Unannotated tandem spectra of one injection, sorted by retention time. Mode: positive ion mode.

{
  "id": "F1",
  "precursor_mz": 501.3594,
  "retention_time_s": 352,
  "moz": [501.358,473.171,459.028,491.336,314.274,321.128,228.927,498.278,499.262,88.039,142.121,167.078,431.506,445.172,75.044,220.030,394.311,473.104,481.368,323.759,483.703,486.353,492.289,344.215,404.211,306.991,419.356,480.263,152.024,456.341,81.068,142.094,237.147,352.994,370.211,457.262],
  "i": [1000,123,114,107,104,104,98,98,95,91,91,85,85,85,82,82,82,82,82,79,79,79,79,76,76,73,73,73,69,69,66,66,66,66,66,66]
}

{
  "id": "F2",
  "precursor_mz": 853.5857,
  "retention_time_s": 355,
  "moz": [853.586,160.998,451.687,799.416,336.661,708.859,761.487,544.688,586.279,813.111,425.165,506.562,832.510,371.171,503.191,239.936,591.348,713.393,746.474,482.176,120.081,390.688,484.263,835.035,849.422,851.407,717.822,740.654,279.064,300.997,339.044,549.730,812.599,378.868,566.250,335.152],
  "i": [1000,57,57,54,51,49,48,46,46,46,43,43,43,42,42,40,40,40,40,38,37,37,37,37,37,37,35,35,34,34,34,34,34,32,32,31]
}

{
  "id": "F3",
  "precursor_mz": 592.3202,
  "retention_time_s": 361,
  "moz": [301.156,303.170,180.103,343.166,273.160,302.159,309.240,592.325,299.137,466.236,304.177,181.106,310.240,589.301,274.161,214.154,467.233,590.310,448.165,255.126,407.217,171.091,325.999,130.085,153.097,465.219,136.077,327.186,345.152,344.142,344.176,489.751,211.127,313.274,466.074,273.060],
  "i": [1000,496,447,310,199,180,174,158,142,98,94,78,76,76,72,66,58,55,49,46,45,42,39,38,38,38,37,35,35,34,34,34,32,32,32,31]
}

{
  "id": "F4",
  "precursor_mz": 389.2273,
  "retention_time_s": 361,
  "moz": [389.229,172.949,85.032,387.243,256.161,361.260,228.980,283.051,125.082,173.091,234.103,296.946,332.166,125.022,329.213,294.316,337.105,361.227,371.964,326.198,255.158,382.267,154.942,301.954,317.005,146.104,299.258,369.314,387.334,127.026,157.078,325.211],
  "i": [1000,184,111,105,93,93,87,85,79,79,76,70,70,67,67,64,64,64,64,61,58,58,55,55,55,52,52,52,52,50,50,47]
}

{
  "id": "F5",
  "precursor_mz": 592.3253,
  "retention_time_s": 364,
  "moz": [301.156,303.170,180.102,343.167,466.237,302.158,273.163,344.169,299.137,589.299,213.103,304.173,357.060,464.224,239.127,283.142,287.139],
  "i": [1000,360,295,204,129,109,90,82,64,49,45,38,38,33,31,30,30]
}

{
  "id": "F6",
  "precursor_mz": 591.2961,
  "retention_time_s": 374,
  "moz": [301.153,343.167,303.171,299.137,302.157,344.163,180.105,465.211,466.229,589.304,313.281,226.110,455.806,287.146,221.085,229.224,233.017,124.079,464.203,478.024,465.806,300.147,303.270,161.032,244.118,284.117,388.133,511.066,391.253,460.235,181.106,406.177,488.254,212.099,449.207,498.212],
  "i": [1000,578,412,326,274,177,131,112,108,104,98,83,83,81,79,79,77,73,73,73,67,64,64,62,62,62,60,60,58,58,56,56,56,54,54,54]
}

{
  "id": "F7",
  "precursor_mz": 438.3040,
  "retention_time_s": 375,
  "moz": [438.301,266.287,284.291,420.289,299.262,395.246,267.289,142.028,155.007,195.065,436.343,240.120,392.196,421.290,285.289,161.049,436.759,295.144,136.011,197.106,272.135,409.755,95.085,364.251,208.092,79.054,135.114,265.275,83.087,355.206,75.046,88.040,166.171,352.261,377.143,433.208],
  "i": [1000,463,120,112,92,62,54,46,38,38,33,32,32,32,31,30,30,29,28,28,28,27,26,26,25,24,24,24,23,23,22,22,22,22,22,22]
}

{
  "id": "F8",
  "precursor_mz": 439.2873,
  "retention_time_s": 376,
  "moz": [266.284,420.290,284.293,267.291,299.251,285.300,395.258,421.296,437.301,351.261,437.358,135.087,285.141,420.224,422.267,309.028,357.228,385.012,142.020,362.306,387.212,198.053,216.069,268.263,355.261,266.241,406.229,81.072,258.229,166.962,96.087,147.117,186.069,191.171,297.297,137.037],
  "i": [1000,389,276,220,164,142,132,125,100,98,95,90,88,86,83,81,81,81,76,76,76,73,68,68,68,66,66,64,64,61,59,59,59,59,59,56]
}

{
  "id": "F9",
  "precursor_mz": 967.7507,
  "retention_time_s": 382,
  "moz": [667.483,339.221,668.486,639.490,357.231,375.241,640.492,669.487,358.234,340.228,321.209,345.240,376.250],
  "i": [1000,396,395,394,383,183,130,98,98,78,76,59,31]
}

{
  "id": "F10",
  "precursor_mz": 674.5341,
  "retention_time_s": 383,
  "moz": [351.251,346.271,347.276,345.242,352.263,361.267],
  "i": [1000,688,244,139,53,45]
}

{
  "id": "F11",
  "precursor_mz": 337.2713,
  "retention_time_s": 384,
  "moz": [337.270,192.073,95.080,313.166,296.105,197.082,250.999,265.245,317.032,335.213,289.166,221.222,252.076,330.181,335.758,110.066,127.107,98.103,172.040,224.925,274.143,275.164,329.170,165.034,219.143,319.282],
  "i": [1000,36,29,23,23,18,17,17,17,16,15,14,14,14,14,13,13,12,12,12,12,11,11,10,9,9]
}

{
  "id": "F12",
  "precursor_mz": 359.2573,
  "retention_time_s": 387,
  "moz": [359.259,209.147,357.256,165.049,181.116,254.162,279.126,191.021,325.097,289.227,326.725,331.076,250.935,121.101,197.131,208.050,337.020,356.399,133.104,215.181,246.003,196.986,336.193],
  "i": [1000,117,114,110,101,95,95,91,91,88,88,73,69,63,63,63,63,60,57,57,57,50,50]
}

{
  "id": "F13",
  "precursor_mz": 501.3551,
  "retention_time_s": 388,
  "moz": [501.352,313.276,224.036,339.289,375.232,171.054,326.261,278.096,352.244,395.220,110.069,359.148,485.355,339.207,498.352,185.081,353.236,425.247,135.129,179.015,349.246,291.208,370.063,370.187,372.663,447.721,492.140,422.270,459.249,159.968,247.933,348.296,413.167,431.185,448.232,458.001],
  "i": [1000,128,97,97,97,94,89,86,86,86,83,81,81,78,72,69,69,69,67,64,64,61,61,61,61,61,61,58,58,56,56,56,56,56,56,56]
}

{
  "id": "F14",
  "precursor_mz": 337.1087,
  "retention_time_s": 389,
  "moz": [337.106,129.053,319.259,335.175,85.034,169.086,147.110,256.122,177.165,223.202,173.113,203.098,241.107,165.201,219.168,316.141,245.229,316.731,317.246,111.116,135.115,148.095,138.144,219.209,95.084,166.997,218.200,295.229,113.061,295.902,313.115,125.016,159.118,319.160,264.272,333.230],
  "i": [1000,63,54,53,46,44,40,40,36,35,34,33,31,30,30,30,29,29,29,28,28,28,26,26,25,25,24,24,23,23,23,21,21,21,20,20]
}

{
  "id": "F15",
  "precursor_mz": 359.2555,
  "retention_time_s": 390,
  "moz": [359.255,287.195,195.022,299.259,329.150,335.340,185.108,250.987,311.153,318.230,135.120,354.706,176.116,212.940,313.322,357.661,298.236,329.201,262.031,265.260,339.223,230.082,349.239,141.000,295.933,95.083,105.032,299.315,300.260,80.058,203.121,193.158,105.069,313.071,276.108,355.244],
  "i": [1000,83,73,71,52,51,49,49,49,49,46,46,44,44,44,44,42,42,40,40,40,39,39,37,37,35,35,35,35,34,34,32,30,30,29,29]
}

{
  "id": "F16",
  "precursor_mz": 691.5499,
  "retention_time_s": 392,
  "moz": [351.251,363.287,352.252,364.291,354.265],
  "i": [1000,347,185,114,34]
}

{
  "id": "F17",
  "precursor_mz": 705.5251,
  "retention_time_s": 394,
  "moz": [391.247,337.273,184.073,392.247,393.254,185.074,566.553,703.579,391.155,395.228],
  "i": [1000,210,198,165,65,53,47,43,39,31]
}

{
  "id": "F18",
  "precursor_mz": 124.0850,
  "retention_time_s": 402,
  "moz": [124.087,83.062,107.060,100.945],
  "i": [1000,65,55,48]
}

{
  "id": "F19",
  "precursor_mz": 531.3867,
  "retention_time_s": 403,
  "moz": [531.387,353.262,327.214,476.816,506.818,189.088,220.049,361.005,414.704,424.184,469.189,104.109,166.989,201.047,393.234,399.177,464.279,479.253,529.245,317.195,455.255,455.306,486.874,162.114,260.138,328.213,155.017,359.310,121.102,385.185,337.200,517.768,528.419,291.120,297.850,319.200],
  "i": [1000,29,25,24,24,23,23,20,20,19,19,19,19,19,19,19,19,19,19,18,18,18,18,17,17,17,16,16,15,15,15,15,15,14,14,14]
}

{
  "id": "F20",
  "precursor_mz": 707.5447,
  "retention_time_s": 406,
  "moz": [377.267,353.267,378.273,354.269,184.073,379.273,355.273,527.401,566.553],
  "i": [1000,546,211,112,110,42,38,32,30]
}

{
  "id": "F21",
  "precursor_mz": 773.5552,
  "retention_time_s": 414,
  "moz": [393.260,403.281,404.284,394.265,405.297,184.073,403.189],
  "i": [1000,583,281,118,53,41,33]
}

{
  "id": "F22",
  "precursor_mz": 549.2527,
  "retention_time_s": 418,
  "moz": [549.252,521.262,311.191,419.223,433.180,547.293,546.398,113.064,449.232,405.206,546.368,255.197,278.176,299.199,177.098,389.208,385.252,547.430,169.075,387.156,419.184,146.977,194.999,301.204,389.243,420.229,522.257,282.282,423.209,164.924,301.161,415.004,479.230,392.343,437.176,85.100],
  "i": [1000,236,216,184,171,154,148,134,128,118,108,89,89,89,85,85,82,82,79,79,79,75,75,75,75,75,75,72,72,69,69,69,69,66,66,62]
}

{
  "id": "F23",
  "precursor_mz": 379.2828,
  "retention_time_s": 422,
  "moz": [379.281,377.263,103.026,118.051,219.211,264.927,368.776,151.097,120.920,313.280,353.234,248.134,82.072,82.936,311.181,337.119,359.006,194.108,250.198,269.916,313.196,198.138,377.149],
  "i": [1000,108,74,72,72,58,56,51,49,48,46,41,37,35,34,34,34,32,32,32,32,28,28]
}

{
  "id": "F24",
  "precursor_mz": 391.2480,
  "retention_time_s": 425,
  "moz": [391.246,134.102,372.245,389.254,220.141,250.222,89.060,195.126,221.224,170.905,135.971,133.104,196.125,333.239,362.269,184.076,373.363,308.249,95.088,205.079,362.225],
  "i": [1000,99,86,86,81,81,78,70,70,62,59,56,56,56,56,54,54,51,48,46,43]
}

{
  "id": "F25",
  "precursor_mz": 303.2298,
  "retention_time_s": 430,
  "moz": [303.228,91.057,133.083,117.073,292.993,194.196,110.074,123.072,151.076,151.151,196.140,203.177,205.204,189.044,210.034,212.859,239.182,286.131,123.118],
  "i": [1000,103,103,88,88,82,73,73,70,67,65,65,65,59,59,53,50,50,47]
}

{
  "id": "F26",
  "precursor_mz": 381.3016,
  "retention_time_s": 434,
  "moz": [381.296,379.280,161.123,227.095,337.209,134.055,337.831,113.977,306.285,379.028,193.102,127.145,307.128,343.218,111.120,275.131,314.132,203.023,217.049,237.115,273.260,305.288,200.058,342.173],
  "i": [1000,555,116,95,92,89,86,83,77,71,68,62,59,59,56,56,56,53,53,53,53,53,47,47]
}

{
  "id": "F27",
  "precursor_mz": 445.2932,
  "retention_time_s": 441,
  "moz": [445.288,132.083,205.122,95.066,206.113,427.370,258.220,103.914,332.304,385.271,309.280,422.224,109.107,149.101,179.013,193.084,376.225,443.145,144.079,179.059,199.142,299.258,359.022,270.027,438.248,121.102,175.146,181.917,292.099,168.039,261.001],
  "i": [1000,173,146,142,115,111,105,99,99,96,81,81,74,74,74,74,74,74,71,71,68,68,68,62,59,53,53,53,53,50,50]
}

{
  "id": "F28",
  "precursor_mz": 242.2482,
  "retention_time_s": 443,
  "moz": [242.250,223.118,95.083,220.903,90.975,134.988,224.231,230.955,186.102,169.021,184.889,189.086],
  "i": [1000,189,136,126,107,107,102,102,97,92,87,83]
}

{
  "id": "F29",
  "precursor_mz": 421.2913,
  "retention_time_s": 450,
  "moz": [379.232,419.374,332.240,281.222,343.323,265.111,177.096,199.005,166.085,354.100,221.031,313.205,140.070,203.024,248.812,331.229,345.131,351.262,137.099,162.018,373.328,85.029,128.952,419.197,80.948,134.044,406.361,263.083,363.192,398.224,155.007],
  "i": [1000,902,878,853,853,805,780,780,731,707,658,658,634,609,609,609,609,609,585,585,585,512,512,512,488,463,463,439,439,439,390]
}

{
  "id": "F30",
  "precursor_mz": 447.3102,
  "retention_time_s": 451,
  "moz": [447.309,445.228,317.307,445.328,332.208,401.221,372.300,184.070,129.067,346.224,104.044,135.093,179.069,299.106,155.014,234.761,123.083,147.043,279.269,327.244,97.031,403.132,428.359,345.207,351.196,379.270,134.091,234.129,381.182,389.914,445.284,432.343],
  "i": [1000,54,50,49,42,41,40,38,36,36,32,32,31,29,28,28,27,27,27,27,26,26,26,24,24,24,23,23,23,23,23,22]
}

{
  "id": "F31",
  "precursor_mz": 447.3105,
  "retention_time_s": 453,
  "moz": [447.305,445.232,132.013,387.284,159.113,311.093,239.135,82.067,317.204,377.252,104.042,445.201,295.303,445.282,226.057,104.991,188.065,264.260,141.068,420.853,444.329,231.131,264.930,141.123,286.189,173.017,335.055,379.231,391.240,398.233,228.074,228.953,241.216,413.263],
  "i": [1000,173,124,101,69,69,63,59,57,57,55,55,53,53,51,46,46,46,42,42,42,40,40,38,38,36,36,36,36,36,34,34,34,34]
}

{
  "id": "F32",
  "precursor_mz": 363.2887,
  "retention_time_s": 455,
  "moz": [363.289,347.311,339.222,210.998,107.969,282.709,339.183,293.120,80.946,237.020,321.219,357.229,304.811,334.154,351.189,237.069,252.047,361.138,361.306],
  "i": [1000,28,22,21,18,15,14,13,12,12,12,11,10,10,10,9,9,9,9]
}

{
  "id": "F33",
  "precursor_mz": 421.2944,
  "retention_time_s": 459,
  "moz": [421.297,125.025,419.159,354.133,222.054,401.349,233.182,132.103,361.167,110.070,83.049,125.009,243.120,217.084,381.258,265.250,343.313,361.273,97.099,150.986,380.249,399.157,277.117,381.300,175.147,362.164,351.254,376.378,226.955,343.793],
  "i": [1000,109,90,85,81,76,73,69,66,64,59,59,59,57,57,55,55,55,52,52,52,50,47,47,45,45,43,43,40,38]
}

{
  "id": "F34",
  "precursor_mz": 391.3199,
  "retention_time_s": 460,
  "moz": [391.322,389.312,389.254,275.244,264.273,388.440,184.894,267.274,300.149,248.900,320.142,111.045,280.257,229.142,249.104,338.964,283.087,318.146,375.352,373.251,133.100,231.098],
  "i": [1000,150,89,41,33,31,27,27,26,25,25,24,24,23,22,21,20,20,20,19,17,17]
}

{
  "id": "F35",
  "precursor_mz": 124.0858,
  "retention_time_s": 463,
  "moz": [124.088,83.062],
  "i": [1000,24]
}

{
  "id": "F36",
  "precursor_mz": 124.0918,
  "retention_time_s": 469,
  "moz": [124.087,123.091,123.965,124.050],
  "i": [1000,221,37,14]
}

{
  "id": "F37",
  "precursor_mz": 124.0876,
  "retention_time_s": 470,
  "moz": [124.087,83.061],
  "i": [1000,20]
}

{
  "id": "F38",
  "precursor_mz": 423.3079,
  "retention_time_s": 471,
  "moz": [423.304,184.135,408.382,421.342,242.277,421.244,146.988,370.868,366.267,308.109,140.967,306.132,366.137,307.145,407.336,353.249,380.387,292.303,396.189,162.909,261.105,404.136,299.107,340.201,395.671,111.080,381.395,98.985,391.224,155.010,337.101,390.294,421.294,340.119,355.823,307.108],
  "i": [1000,162,159,148,123,112,107,101,96,90,85,82,82,79,79,77,74,71,71,68,66,66,63,60,60,58,58,55,55,52,52,52,52,49,47,44]
}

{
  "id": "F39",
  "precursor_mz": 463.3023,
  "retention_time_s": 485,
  "moz": [463.308,446.318,403.266,79.054,88.032,249.249,280.264,403.297,418.189,454.312,346.808,382.197,104.069,155.008,321.242,389.265,402.229,454.814,253.084,262.864,237.220,335.154,121.101,160.964,239.144,404.278,461.270,449.292,208.957,323.257],
  "i": [1000,127,93,81,81,68,66,60,58,58,54,54,52,52,52,50,50,50,46,46,44,44,42,42,42,39,39,37,35,33]
}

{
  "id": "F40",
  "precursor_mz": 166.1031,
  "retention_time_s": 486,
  "moz": [124.087,125.085,123.091,125.957],
  "i": [1000,190,126,61]
}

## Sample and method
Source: Homo sapiens
Acquired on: impact
Preparation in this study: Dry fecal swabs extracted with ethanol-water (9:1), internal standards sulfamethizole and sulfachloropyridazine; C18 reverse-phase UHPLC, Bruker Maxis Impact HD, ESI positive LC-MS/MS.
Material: feces
Method: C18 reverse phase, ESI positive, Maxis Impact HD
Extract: ethanol-water (9:1)
Clinical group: healthy
Time: day 12
Data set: Malawi Legume Study
Tags: Stool, metabolomics
